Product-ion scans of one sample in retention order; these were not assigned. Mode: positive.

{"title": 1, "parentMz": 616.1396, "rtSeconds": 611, "peaks": [[221.0859, 29], [222.0850, 15], [239.0960, 24], [240.0973, 20], [241.0923, 40], [242.0951, 16], [268.9927, 19], [281.0520, 20], [285.0088, 33], [287.0114, 34], [300.0612, 27], [301.0588, 47], [356.0713, 49], [357.0685, 67], [358.0723, 52], [359.0663, 41], [404.9743, 15], [616.1403, 100]]}

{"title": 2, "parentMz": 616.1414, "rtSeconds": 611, "peaks": [[147.0655, 33], [149.0440, 39], [221.0787, 34], [240.0950, 30], [268.9988, 44], [269.9966, 41], [283.0438, 43], [287.0062, 46], [288.0082, 30], [300.0590, 36], [301.0570, 25], [302.0586, 24], [355.0697, 31], [357.0667, 83], [358.0680, 78], [359.0677, 28], [418.0282, 31], [616.1393, 100]]}

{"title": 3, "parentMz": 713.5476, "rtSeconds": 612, "peaks": [[133.1029, 9], [297.1144, 9], [321.9244, 9], [379.3396, 9], [394.3159, 9], [433.3060, 100], [434.3047, 32], [477.0231, 14], [497.2693, 7], [498.2639, 9], [506.9859, 7], [599.5617, 11], [623.0565, 10], [671.4553, 9], [672.5689, 10], [709.4948, 10], [711.4481, 7], [713.5454, 49]]}

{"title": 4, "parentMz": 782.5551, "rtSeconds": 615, "peaks": [[171.0199, 12], [184.0720, 100], [184.8840, 9], [190.9678, 10], [303.1611, 11], [345.1601, 11], [474.9708, 9], [576.5233, 10], [598.4865, 10], [611.3710, 9], [616.4848, 17], [667.4319, 11], [713.5500, 18], [739.4340, 9], [743.0350, 10], [778.5465, 10], [778.9755, 11], [780.5909, 11]]}

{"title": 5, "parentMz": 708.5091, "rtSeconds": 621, "peaks": [[439.2013, 19], [495.2661, 83], [495.3573, 3], [495.6029, 2], [496.2667, 24], [497.2721, 5], [551.3251, 100], [552.3299, 34], [553.3253, 13], [554.3350, 2], [607.3889, 76], [608.3911, 33], [609.3968, 9], [611.5123, 3], [663.4534, 41], [664.4530, 16], [705.7862, 3], [708.5129, 4]]}

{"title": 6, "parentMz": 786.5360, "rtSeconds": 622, "peaks": [[124.0863, 82], [156.0755, 10], [167.9868, 14], [184.0748, 100], [208.0006, 17], [213.1109, 12], [242.8489, 12], [308.0859, 13], [406.1370, 11], [423.1266, 10], [550.9781, 10], [575.5374, 12], [607.3871, 14], [701.4995, 11], [703.3386, 16], [734.4881, 11], [742.0170, 10], [784.1082, 16]]}

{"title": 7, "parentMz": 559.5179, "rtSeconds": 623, "peaks": [[112.1012, 9], [135.9709, 6], [163.0756, 11], [193.1163, 14], [207.1040, 17], [233.0347, 11], [300.0524, 14], [300.9221, 12], [306.9897, 10], [354.9432, 9], [364.1939, 10], [397.2095, 10], [429.0351, 14], [470.9507, 8], [516.3308, 9], [518.9417, 7], [557.4831, 13], [559.5100, 100]]}

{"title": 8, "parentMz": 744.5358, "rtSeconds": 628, "peaks": [[165.0092, 48], [226.9537, 45], [263.2578, 30], [298.0631, 61], [311.1794, 43], [333.0089, 36], [345.0024, 35], [403.2106, 30], [444.9877, 40], [461.2171, 31], [469.1780, 31], [534.3387, 37], [555.8536, 31], [559.5229, 87], [631.9572, 30], [741.4449, 63], [742.0943, 50], [744.5295, 100]]}

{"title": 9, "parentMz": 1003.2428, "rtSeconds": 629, "peaks": [[223.0608, 13], [281.0568, 20], [299.0679, 22], [341.0178, 11], [343.0094, 11], [355.0697, 65], [356.0710, 39], [357.0719, 32], [358.0684, 10], [359.0345, 18], [371.1073, 26], [372.0986, 9], [374.0868, 8], [429.0862, 11], [430.0944, 9], [431.0759, 14], [505.1120, 8], [1003.2516, 100]]}

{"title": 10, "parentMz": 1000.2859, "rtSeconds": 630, "peaks": [[221.0858, 15], [223.0597, 27], [239.0927, 8], [281.0522, 16], [297.0848, 14], [299.0613, 52], [341.0214, 28], [342.0215, 18], [355.0696, 100], [356.0710, 44], [357.0715, 28], [359.0312, 49], [360.0352, 10], [371.0992, 26], [372.0978, 10], [429.0891, 52], [430.0893, 18], [445.1169, 16]]}

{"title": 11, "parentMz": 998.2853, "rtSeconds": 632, "peaks": [[225.0491, 21], [269.0040, 23], [281.0523, 30], [299.0653, 27], [341.0054, 20], [342.0139, 26], [355.0685, 100], [355.1253, 19], [356.0646, 69], [357.0725, 20], [359.0316, 32], [372.0885, 19], [429.0770, 19], [429.0964, 21], [430.0882, 30], [431.0718, 27], [445.1100, 21], [446.1136, 19]]}

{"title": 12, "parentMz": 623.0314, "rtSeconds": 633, "peaks": [[269.9377, 13], [290.9284, 7], [311.9445, 9], [329.9611, 7], [331.9525, 13], [349.9652, 8], [393.9680, 17], [395.9693, 8], [413.9761, 14], [415.9755, 13], [455.9942, 10], [475.9945, 18], [477.9911, 35], [540.0074, 100], [541.0047, 15], [558.0084, 17], [602.0325, 8], [623.0382, 62]]}

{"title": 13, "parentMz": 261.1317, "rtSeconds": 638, "peaks": [[115.9640, 9], [116.9700, 10], [134.0828, 10], [135.0900, 9], [189.0953, 9], [192.8694, 8], [229.1191, 9], [243.1865, 10], [247.1228, 6], [261.1302, 100]]}

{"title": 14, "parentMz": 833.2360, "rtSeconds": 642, "peaks": [[166.0538, 14], [207.0254, 15], [221.0900, 39], [222.0842, 16], [239.0989, 51], [240.0944, 21], [266.9985, 23], [281.0508, 24], [282.0492, 18], [295.1020, 18], [299.0644, 47], [300.0622, 29], [355.0654, 100], [356.0729, 27], [357.0539, 14], [359.0286, 44], [416.0381, 20], [475.9894, 14]]}

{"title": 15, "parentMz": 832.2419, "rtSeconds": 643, "peaks": [[147.0669, 18], [149.0568, 13], [150.0561, 12], [167.0521, 31], [225.0345, 19], [227.0239, 14], [239.0933, 17], [267.0121, 22], [281.0539, 34], [299.0605, 51], [300.0549, 13], [355.0708, 100], [356.0631, 24], [357.0652, 31], [415.0415, 26], [416.0390, 17], [429.0791, 18], [578.1230, 19]]}

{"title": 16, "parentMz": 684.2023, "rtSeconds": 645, "peaks": [[149.0442, 32], [167.0563, 27], [221.0870, 44], [225.0407, 43], [239.0943, 69], [267.0008, 26], [281.0540, 21], [285.0054, 28], [299.0623, 27], [341.0182, 82], [343.0135, 18], [355.0681, 67], [356.0761, 20], [357.0702, 18], [359.0284, 100], [360.0261, 24], [429.0850, 70], [431.0895, 17]]}

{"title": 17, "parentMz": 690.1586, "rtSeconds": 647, "peaks": [[207.0318, 33], [222.0848, 32], [225.0490, 48], [227.0478, 37], [239.0983, 39], [287.0136, 29], [299.0540, 21], [300.0664, 38], [341.0241, 26], [343.0184, 36], [344.0197, 46], [358.0684, 37], [361.0277, 44], [363.0250, 21], [430.0976, 27], [434.0903, 37], [686.4541, 22], [690.1686, 100]]}

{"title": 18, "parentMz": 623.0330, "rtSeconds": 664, "peaks": [[186.9639, 10], [269.9384, 12], [331.9595, 14], [336.9498, 10], [352.9515, 10], [393.9820, 21], [395.9769, 15], [413.9840, 22], [433.9770, 15], [455.9825, 14], [475.9935, 31], [477.9889, 32], [478.9903, 12], [520.0013, 10], [540.0115, 92], [541.0099, 25], [558.0211, 27], [623.0352, 100]]}

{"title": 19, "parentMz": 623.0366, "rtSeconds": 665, "peaks": [[140.9789, 9], [269.9378, 9], [292.9282, 9], [331.9495, 10], [334.9279, 9], [351.9719, 12], [354.1281, 8], [393.9705, 37], [395.9740, 23], [413.9811, 13], [415.9693, 23], [455.9868, 16], [475.9930, 26], [477.0016, 11], [477.9938, 60], [540.0028, 100], [541.0134, 10], [558.0202, 27]]}

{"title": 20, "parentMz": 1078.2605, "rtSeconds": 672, "peaks": [[270.0837, 16], [298.0912, 14], [299.0847, 15], [342.0214, 21], [355.0742, 32], [357.0698, 23], [359.0246, 37], [371.0787, 17], [372.0998, 20], [373.0956, 27], [429.0810, 23], [430.0899, 26], [515.0039, 15], [909.4004, 14], [1037.9985, 13], [1046.7455, 13], [1076.4114, 15], [1078.2700, 100]]}

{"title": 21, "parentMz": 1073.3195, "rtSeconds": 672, "peaks": [[207.0397, 13], [221.0854, 16], [223.0676, 15], [281.0466, 21], [285.0101, 24], [341.0178, 18], [355.0674, 100], [356.0757, 14], [358.0763, 15], [359.0324, 26], [371.1030, 31], [373.0958, 20], [429.0883, 33], [430.0901, 15], [446.1248, 11], [447.1081, 16], [503.1013, 14], [589.8964, 12]]}

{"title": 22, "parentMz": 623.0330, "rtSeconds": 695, "peaks": [[152.9756, 9], [289.9398, 8], [290.9165, 9], [309.9547, 9], [351.9517, 9], [393.9785, 16], [413.9761, 9], [415.9795, 16], [417.0085, 8], [455.9732, 14], [475.9947, 20], [477.9284, 8], [477.9916, 37], [537.9891, 9], [540.0031, 89], [541.0201, 10], [558.0125, 27], [623.0374, 100]]}

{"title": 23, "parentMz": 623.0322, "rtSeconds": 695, "peaks": [[117.9531, 14], [204.9762, 14], [228.9080, 12], [287.9459, 17], [290.0161, 12], [336.9486, 16], [337.1603, 12], [393.9698, 43], [415.9634, 14], [455.9830, 36], [475.9860, 13], [477.9970, 37], [540.0119, 86], [540.9811, 12], [558.0196, 31], [558.0670, 14], [559.0259, 17], [623.0319, 100]]}

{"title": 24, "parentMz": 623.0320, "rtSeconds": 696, "peaks": [[188.0162, 11], [331.9539, 19], [351.8986, 10], [351.9521, 13], [354.9348, 9], [373.9576, 13], [393.9792, 33], [394.0243, 10], [395.9705, 12], [455.9968, 18], [475.9991, 33], [476.9956, 10], [477.9837, 35], [478.9851, 17], [540.0053, 100], [540.9928, 11], [558.0124, 38], [623.0336, 73]]}

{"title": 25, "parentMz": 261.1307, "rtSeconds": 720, "peaks": [[135.9721, 5], [164.1149, 3], [176.9875, 7], [213.0050, 11], [217.1556, 14], [228.0910, 6], [261.1292, 100]]}

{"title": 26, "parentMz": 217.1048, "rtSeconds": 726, "peaks": [[121.0787, 92], [151.9361, 47], [163.1209, 100], [176.1361, 77], [201.1109, 75]]}

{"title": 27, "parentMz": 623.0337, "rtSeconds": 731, "peaks": [[125.9913, 6], [289.9425, 6], [311.9409, 5], [331.9483, 15], [351.9582, 12], [373.9571, 10], [393.9690, 30], [395.9626, 7], [413.9774, 13], [415.9728, 17], [455.9843, 31], [457.9776, 6], [475.9953, 20], [477.9894, 43], [540.0065, 100], [541.0074, 7], [558.0144, 38], [623.0309, 99]]}

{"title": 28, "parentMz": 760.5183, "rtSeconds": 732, "peaks": [[95.0924, 7], [106.0504, 7], [109.1048, 7], [121.1028, 6], [164.0076, 7], [184.0721, 100], [185.0753, 9], [239.2358, 8], [246.2349, 7], [314.2797, 7], [320.7894, 6], [337.2747, 10], [350.2698, 15], [531.2640, 5], [575.5068, 93], [576.5063, 52], [577.5172, 9], [725.3682, 5]]}

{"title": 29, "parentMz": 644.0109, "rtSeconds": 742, "peaks": [[200.9949, 9], [308.8263, 8], [315.0206, 10], [326.7852, 7], [358.7643, 7], [369.0552, 9], [375.7457, 8], [393.3331, 14], [395.7382, 16], [403.6880, 8], [415.2036, 7], [422.7856, 8], [431.6581, 9], [450.8410, 8], [451.7739, 11], [529.6120, 8], [571.6521, 12], [644.0109, 100]]}

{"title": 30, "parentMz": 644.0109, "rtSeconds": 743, "peaks": [[206.8691, 14], [237.8990, 14], [249.1108, 14], [262.1041, 13], [266.9617, 13], [322.8254, 15], [363.8002, 13], [365.7971, 16], [378.8232, 16], [399.7793, 14], [406.8095, 19], [408.7767, 12], [492.7488, 19], [567.1017, 12], [584.7046, 12], [601.2851, 14], [626.6847, 14], [644.0082, 100]]}

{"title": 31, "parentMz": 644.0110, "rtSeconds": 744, "peaks": [[141.9842, 14], [153.0016, 13], [191.0955, 15], [194.9429, 15], [233.8927, 14], [245.9331, 15], [258.8857, 21], [317.8838, 12], [359.0698, 13], [365.7801, 13], [423.1923, 15], [470.2432, 15], [495.1646, 14], [499.9144, 12], [539.9960, 14], [551.0247, 12], [622.0298, 13], [644.0175, 100]]}

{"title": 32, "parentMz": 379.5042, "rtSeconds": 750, "peaks": [[97.9891, 21], [115.9585, 100], [129.9836, 17], [133.9671, 18], [190.8790, 29], [212.9200, 17], [239.8079, 21], [247.9307, 19], [248.8958, 17], [248.9204, 17], [268.9860, 18], [271.9237, 21], [277.9701, 21], [313.9360, 27], [314.8615, 29], [331.2210, 17], [357.2350, 17], [371.9860, 18]]}

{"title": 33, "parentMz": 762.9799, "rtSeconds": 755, "peaks": [[186.9662, 8], [248.9033, 11], [277.1076, 8], [304.9380, 9], [477.9998, 11], [540.0038, 13], [544.0212, 14], [602.0256, 30], [655.6450, 10], [677.9629, 100], [678.9725, 19], [695.9730, 49], [696.9758, 16], [697.9871, 12], [705.9757, 15], [721.9526, 90], [722.9558, 13], [739.9727, 50]]}

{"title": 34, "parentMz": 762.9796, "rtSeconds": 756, "peaks": [[146.9018, 6], [168.0036, 6], [214.9168, 6], [289.9244, 6], [393.9538, 6], [539.9940, 18], [602.0209, 34], [675.9658, 10], [677.9672, 100], [678.9641, 14], [695.9164, 8], [695.9786, 33], [696.9757, 7], [705.9777, 8], [721.9542, 40], [722.9578, 9], [739.9684, 36], [740.9565, 8]]}

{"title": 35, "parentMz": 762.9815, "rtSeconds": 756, "peaks": [[192.9199, 8], [230.8856, 12], [518.0052, 12], [540.0098, 44], [582.0180, 10], [602.0272, 34], [622.0197, 8], [676.9606, 9], [677.9634, 100], [678.9522, 10], [679.9540, 11], [693.9756, 13], [695.9784, 79], [696.9838, 16], [705.9803, 21], [721.9442, 60], [722.9750, 14], [739.9727, 37]]}

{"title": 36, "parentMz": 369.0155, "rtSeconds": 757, "peaks": [[202.1066, 55], [202.8904, 49], [218.8828, 65], [238.9125, 100], [262.8804, 46], [267.9507, 51], [268.3386, 45], [271.7948, 53], [285.9508, 50], [288.9417, 59], [298.9847, 57], [299.9920, 77], [300.9182, 69], [300.9950, 52], [303.9166, 54], [305.8802, 53], [310.3291, 60], [314.0074, 60]]}

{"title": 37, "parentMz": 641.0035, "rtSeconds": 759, "peaks": [[188.8683, 30], [208.8845, 37], [214.9166, 36], [217.0132, 30], [230.8862, 32], [246.8558, 34], [272.9410, 52], [302.6922, 46], [318.7886, 35], [336.8511, 39], [413.9696, 29], [444.7574, 44], [466.3680, 31], [530.6661, 32], [549.7957, 34], [585.3466, 36], [602.0176, 100], [622.0574, 42]]}

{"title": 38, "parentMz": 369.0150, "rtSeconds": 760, "peaks": [[119.0482, 50], [174.9079, 48], [186.9259, 58], [188.9182, 100], [208.8334, 38], [226.7998, 44], [228.9478, 44], [243.8583, 43], [262.8882, 44], [276.8528, 50], [290.3212, 49], [298.0012, 56], [298.8289, 38], [298.9894, 50], [323.7468, 42], [325.1529, 48], [329.9978, 41], [351.9757, 46]]}

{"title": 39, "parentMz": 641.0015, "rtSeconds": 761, "peaks": [[163.0762, 20], [186.9072, 18], [266.9186, 30], [301.8749, 23], [336.8559, 21], [344.8686, 26], [393.9708, 19], [456.8004, 18], [503.1661, 23], [516.7034, 25], [518.9788, 20], [528.9172, 19], [533.4271, 30], [539.9250, 20], [602.0220, 100], [603.0148, 31], [622.0305, 23], [641.0025, 20]]}

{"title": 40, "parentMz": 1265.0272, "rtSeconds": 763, "peaks": [[232.9322, 14], [266.9126, 11], [296.8346, 9], [312.0603, 9], [596.9868, 20], [598.6276, 12], [622.0356, 24], [623.0090, 10], [644.0021, 100], [645.0131, 21], [706.0173, 15], [706.2817, 11], [721.9641, 17], [792.5272, 10], [863.0406, 11], [900.6809, 9], [915.4925, 11], [1103.0244, 10]]}

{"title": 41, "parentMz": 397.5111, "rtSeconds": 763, "peaks": [[113.9642, 20], [115.9586, 100], [117.9591, 7], [131.9734, 8], [133.9721, 25], [151.9772, 9], [276.9750, 7], [277.9677, 8], [286.9718, 9], [295.9778, 8], [319.9856, 8], [326.9823, 10], [327.9856, 9], [328.9789, 10], [346.9888, 7], [347.9838, 7], [375.9513, 9], [395.9656, 16]]}

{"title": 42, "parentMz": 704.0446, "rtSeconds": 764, "peaks": [[228.8904, 8], [360.8464, 7], [393.9599, 7], [441.1405, 7], [489.0799, 8], [539.0398, 5], [558.0234, 7], [561.9943, 6], [571.6857, 6], [573.9527, 6], [583.8925, 5], [599.9233, 6], [602.0158, 7], [622.0355, 17], [643.9305, 8], [644.0052, 100], [645.0277, 14], [697.6039, 7]]}

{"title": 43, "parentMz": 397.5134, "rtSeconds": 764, "peaks": [[113.9625, 10], [113.9812, 10], [115.9597, 100], [131.9741, 8], [133.9691, 46], [247.9313, 11], [277.9761, 12], [283.8157, 9], [295.9807, 8], [298.9755, 18], [316.9800, 16], [317.9817, 12], [328.9858, 18], [336.9955, 8], [337.9955, 14], [338.9864, 9], [355.9535, 11], [393.9757, 14]]}

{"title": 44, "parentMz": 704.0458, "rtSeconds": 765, "peaks": [[264.8656, 8], [269.0285, 8], [283.9108, 9], [381.7906, 10], [417.8423, 10], [458.7296, 11], [519.9909, 10], [557.7349, 11], [564.5298, 8], [572.0063, 12], [602.0309, 22], [603.0300, 20], [621.1032, 11], [622.0149, 17], [644.0110, 100], [644.9956, 13], [645.0437, 8], [685.9871, 12]]}

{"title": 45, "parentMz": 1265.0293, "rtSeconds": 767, "peaks": [[310.8506, 7], [557.8339, 10], [582.6200, 10], [586.6059, 6], [622.0299, 22], [644.0183, 100], [645.0184, 43], [647.0663, 6], [654.6657, 8], [809.6229, 9], [846.3101, 8], [859.3018, 7], [868.2122, 7], [913.3035, 8], [973.4347, 17], [1072.4458, 7], [1103.5820, 7], [1135.3882, 8]]}

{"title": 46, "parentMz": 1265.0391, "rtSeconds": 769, "peaks": [[195.0149, 10], [477.9866, 8], [512.7507, 8], [550.9738, 7], [570.1073, 6], [622.0197, 17], [622.3694, 10], [624.0411, 7], [644.0127, 100], [644.1848, 5], [645.0407, 7], [706.0150, 4], [708.8015, 4], [723.9482, 7], [781.7289, 8], [848.6675, 4], [856.8823, 4], [887.3365, 7]]}

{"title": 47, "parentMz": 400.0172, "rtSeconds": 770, "peaks": [[113.9629, 9], [115.9596, 100], [133.9677, 44], [159.9717, 8], [186.9608, 12], [229.9205, 14], [247.9313, 13], [271.9354, 9], [286.9825, 8], [308.9777, 9], [313.9460, 8], [332.9218, 8], [333.9366, 8], [353.9575, 9], [373.9603, 9], [375.9678, 8], [393.9732, 11], [397.9709, 9]]}

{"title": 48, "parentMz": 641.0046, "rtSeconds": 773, "peaks": [[189.0179, 17], [311.0009, 15], [373.9810, 18], [432.9634, 10], [450.7934, 9], [463.8895, 11], [487.6790, 9], [520.0222, 13], [521.9863, 7], [539.9910, 11], [540.0316, 10], [540.0692, 10], [582.0345, 15], [602.0294, 100], [603.0281, 23], [622.0559, 18], [632.9825, 10], [641.0129, 18]]}

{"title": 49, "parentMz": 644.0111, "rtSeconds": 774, "peaks": [[270.9734, 11], [308.9939, 9], [313.0034, 8], [459.1155, 10], [472.7547, 8], [472.8424, 5], [474.7434, 5], [515.5818, 6], [569.5112, 8], [582.0138, 22], [599.9683, 11], [602.0248, 43], [603.0302, 13], [605.9342, 6], [622.0180, 13], [641.0066, 7], [641.5026, 7], [644.0118, 100]]}

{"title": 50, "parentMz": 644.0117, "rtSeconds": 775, "peaks": [[268.9922, 8], [269.9364, 7], [311.9435, 8], [313.1378, 8], [380.8483, 10], [431.9455, 7], [443.0169, 7], [467.7476, 9], [485.7633, 7], [492.7215, 11], [504.7996, 9], [582.0328, 13], [602.0230, 32], [622.0337, 15], [637.9734, 13], [639.9930, 10], [641.9667, 7], [644.0066, 100]]}

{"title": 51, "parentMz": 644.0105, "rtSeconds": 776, "peaks": [[170.8595, 13], [287.9785, 8], [311.9168, 9], [328.1035, 6], [351.9686, 9], [362.7776, 8], [374.8512, 6], [467.2922, 8], [476.9773, 8], [482.2088, 8], [482.7257, 7], [538.0247, 10], [602.0266, 33], [603.0275, 8], [617.9548, 6], [622.0356, 6], [635.3425, 8], [644.0168, 100]]}

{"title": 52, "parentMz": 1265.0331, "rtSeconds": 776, "peaks": [[232.9271, 6], [332.8174, 8], [538.7198, 7], [613.8163, 5], [622.0305, 20], [623.0394, 9], [644.0037, 100], [645.0195, 21], [695.9630, 6], [713.9031, 5], [741.9603, 4], [746.7115, 7], [773.7229, 8], [807.8190, 5], [839.6722, 8], [869.5170, 5], [1035.3313, 8], [1237.2281, 5]]}

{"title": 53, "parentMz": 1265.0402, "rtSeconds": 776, "peaks": [[309.1843, 10], [499.6513, 5], [546.6980, 5], [600.6317, 5], [601.7433, 4], [622.0189, 14], [644.0108, 100], [644.1210, 5], [644.9637, 5], [645.0146, 12], [646.0125, 11], [686.6500, 5], [711.9365, 11], [897.3337, 6], [1060.6740, 5], [1111.2234, 8], [1114.4927, 7], [1164.5647, 4]]}

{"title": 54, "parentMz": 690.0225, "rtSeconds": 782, "peaks": [[415.9698, 15], [477.9901, 12], [519.9945, 18], [540.0087, 100], [541.0159, 16], [562.0276, 11], [582.0201, 38], [601.9270, 12], [602.0227, 99], [603.0250, 16], [622.0225, 12], [629.9867, 12], [635.9368, 14], [638.9916, 17], [648.9918, 15], [649.4753, 18], [649.9947, 12], [675.9472, 15]]}

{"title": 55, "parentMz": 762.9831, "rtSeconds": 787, "peaks": [[456.0025, 8], [518.0093, 11], [540.0142, 23], [544.0345, 7], [602.0295, 28], [603.0268, 13], [622.0266, 9], [637.9626, 7], [675.9688, 7], [677.8636, 9], [677.9644, 66], [678.9647, 20], [693.9704, 12], [695.9814, 27], [721.9595, 100], [722.9653, 12], [739.9785, 15], [740.9834, 11]]}

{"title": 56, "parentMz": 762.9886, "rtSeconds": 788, "peaks": [[254.8162, 9], [292.0081, 10], [420.9829, 10], [512.6971, 10], [520.0151, 14], [540.0133, 30], [562.7078, 10], [602.0200, 47], [622.0311, 13], [637.9106, 8], [637.9401, 9], [677.9646, 100], [678.9547, 19], [695.9662, 30], [719.9544, 11], [721.9507, 61], [722.9662, 22], [739.9655, 37]]}

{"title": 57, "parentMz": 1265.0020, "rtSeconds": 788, "peaks": [[546.7275, 11], [621.9650, 6], [622.0372, 5], [638.6445, 5], [643.9034, 7], [643.9496, 13], [644.0083, 100], [645.0279, 18], [646.0414, 11], [799.6081, 7], [875.4792, 7], [880.8661, 8], [900.6754, 6], [987.4261, 5], [1068.7841, 5], [1096.0311, 7], [1142.8990, 5], [1236.6437, 11]]}

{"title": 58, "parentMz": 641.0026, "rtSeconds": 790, "peaks": [[214.9235, 27], [226.8794, 16], [428.0073, 14], [438.8350, 20], [457.9791, 16], [518.0180, 35], [521.9753, 10], [582.0569, 11], [599.9365, 9], [601.9388, 14], [602.0116, 100], [602.9803, 7], [604.0157, 13]]}

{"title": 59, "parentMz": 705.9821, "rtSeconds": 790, "peaks": [[195.0088, 16], [388.8168, 12], [395.3338, 15], [458.8249, 10], [537.9818, 9], [555.9886, 12], [558.0278, 12], [602.0209, 13], [605.4041, 10], [619.9509, 10], [621.9968, 15], [622.0531, 11], [644.0198, 100], [644.2559, 10], [644.9970, 12], [646.0006, 9], [669.9946, 11], [685.9661, 13]]}

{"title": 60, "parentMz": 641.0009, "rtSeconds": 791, "peaks": [[233.9317, 10], [246.9901, 17], [274.9462, 30], [341.2381, 12], [415.9642, 19], [434.9725, 12], [447.1170, 6], [455.9984, 13], [496.1066, 8], [520.3817, 28], [538.0215, 16], [562.0269, 18], [582.0189, 25], [594.6147, 14], [602.0280, 100], [603.0066, 21], [633.9821, 7]]}

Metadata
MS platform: maXis
Run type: blank
Method: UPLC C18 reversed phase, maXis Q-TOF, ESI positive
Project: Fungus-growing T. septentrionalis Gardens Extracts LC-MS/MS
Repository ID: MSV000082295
